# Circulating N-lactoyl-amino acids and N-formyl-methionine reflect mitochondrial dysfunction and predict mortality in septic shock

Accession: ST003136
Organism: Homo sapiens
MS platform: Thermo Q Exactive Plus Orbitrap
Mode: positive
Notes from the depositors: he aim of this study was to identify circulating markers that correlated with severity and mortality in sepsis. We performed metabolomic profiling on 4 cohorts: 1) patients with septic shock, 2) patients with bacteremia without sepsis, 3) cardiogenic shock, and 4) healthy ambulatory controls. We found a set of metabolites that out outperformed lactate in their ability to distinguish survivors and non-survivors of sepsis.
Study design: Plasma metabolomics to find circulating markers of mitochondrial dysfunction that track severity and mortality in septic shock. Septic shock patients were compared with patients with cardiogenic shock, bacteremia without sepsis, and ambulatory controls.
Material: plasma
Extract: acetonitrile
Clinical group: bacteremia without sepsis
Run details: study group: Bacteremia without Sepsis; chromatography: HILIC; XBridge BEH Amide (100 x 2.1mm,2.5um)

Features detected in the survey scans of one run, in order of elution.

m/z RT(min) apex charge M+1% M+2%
440.337 1.76 1.6e5 - - -
492.308 1.76 9.9e4 - - -
330.264 1.78 9.6e5 1 15 -
500.277 1.78 4.8e5 1 26 -
184.060 1.78 4.2e5 - - -
898.785 1.78 1.4e5 - - -
516.307 1.78 1.4e5 - - -
100.112 1.78 1.3e5 - - -
366.236 1.78 8.8e4 - - -
417.340 1.78 5.9e4 - - -
107.073 1.78 5.1e4 - - -
178.036 1.78 4.9e4 - - -
216.069 1.80 1.1e6 - - -
137.071 1.80 3.9e5 - - -
72.081 1.80 3.6e5 - - -
425.345 1.80 3.0e5 - - -
476.277 1.80 2.5e5 - - -
414.321 1.80 2.4e5 - - -
201.044 1.80 2.0e5 - - -
153.078 1.80 1.6e5 - - -
157.076 1.80 1.5e5 - - -
141.102 1.80 1.4e5 - - -
90.091 1.80 1.2e5 - - -
138.055 1.80 1.2e5 - - -
800.671 1.80 7.4e4 - - -
896.769 1.80 6.7e4 - - -
81.053 1.80 6.2e4 - - -
78.285 1.80 5.8e4 - - -
280.264 1.80 5.7e4 - - -
723.541 1.80 5.3e4 - - -
115.050 1.82 2.0e5 - - -
848.769 1.82 1.8e5 - - -
422.326 1.82 1.7e5 - - -
249.097 1.82 1.1e5 - - -
905.594 1.82 1.1e5 - - -
105.070 1.82 9.4e4 - - -
102.055 1.82 9.2e4 - - -
674.532 1.82 8.2e4 - - -
603.534 1.82 7.8e4 - - -
243.134 1.82 6.7e4 - - -
175.034 1.82 5.6e4 - - -
196.145 1.82 5.2e4 - - -
213.160 1.82 5.2e4 - - -
128.071 1.82 5.0e4 - - -
398.326 1.84 8.1e5 - - -
396.311 1.84 3.8e5 1 23 -
873.773 1.84 2.1e5 - - -
144.102 1.84 1.8e5 - - -
452.277 1.84 1.7e5 - - -
316.114 1.84 1.2e5 - - -
201.100 1.84 1.2e5 - - -
239.082 1.84 9.1e4 - - -
876.558 1.84 7.5e4 - - -
207.041 1.84 7.3e4 - - -
386.326 1.84 6.6e4 - - -
717.590 1.84 6.3e4 - - -
191.081 1.84 6.2e4 - - -
430.244 1.84 5.2e4 - - -
382.370 1.86 1.1e6 - - -
372.311 1.86 6.9e5 - - -
394.295 1.86 5.5e5 - - -
874.785 1.86 4.3e5 1 69 -
192.160 1.86 3.6e5 - - -
412.305 1.86 2.5e5 1 25 -
166.032 1.86 2.0e5 - - -
237.069 1.86 1.7e5 - - -
187.144 1.86 1.4e5 - - -
214.053 1.86 1.4e5 - - -
385.169 1.86 1.3e5 - - -
145.076 1.86 1.2e5 - - -
384.311 1.86 8.8e4 - - -
575.503 1.86 7.3e4 - - -
314.147 1.86 7.2e4 - - -
540.365 1.86 7.0e4 - - -
149.071 1.86 6.1e4 - - -
359.298 1.86 5.9e4 - - -
913.795 1.86 5.2e4 - - -
95.086 1.86 4.9e4 - - -
881.593 1.86 4.5e4 - - -
246.068 1.88 2.8e5 - - -
206.051 1.88 1.7e5 - - -
900.800 1.88 1.6e5 1 58 -
227.059 1.88 1.2e5 - - -
846.754 1.88 1.2e5 1 71 -
170.071 1.88 6.1e4 - - -
131.060 1.88 5.8e4 - - -
207.024 1.88 4.8e4 - - -
218.092 1.90 5.8e5 1 16 -
303.101 1.90 5.4e5 1 13 -
129.066 1.90 5.4e5 - - -
126.012 1.90 5.1e5 - - -
87.055 1.90 3.0e5 - - -
267.052 1.90 1.9e5 - - -
165.048 1.90 1.2e5 - - -
198.033 1.90 9.4e4 - - -
303.123 1.90 9.4e4 - - -
725.556 1.90 9.4e4 - - -
97.040 1.90 7.3e4 - - -
903.819 1.90 7.0e4 - - -
850.782 1.90 6.7e4 - - -
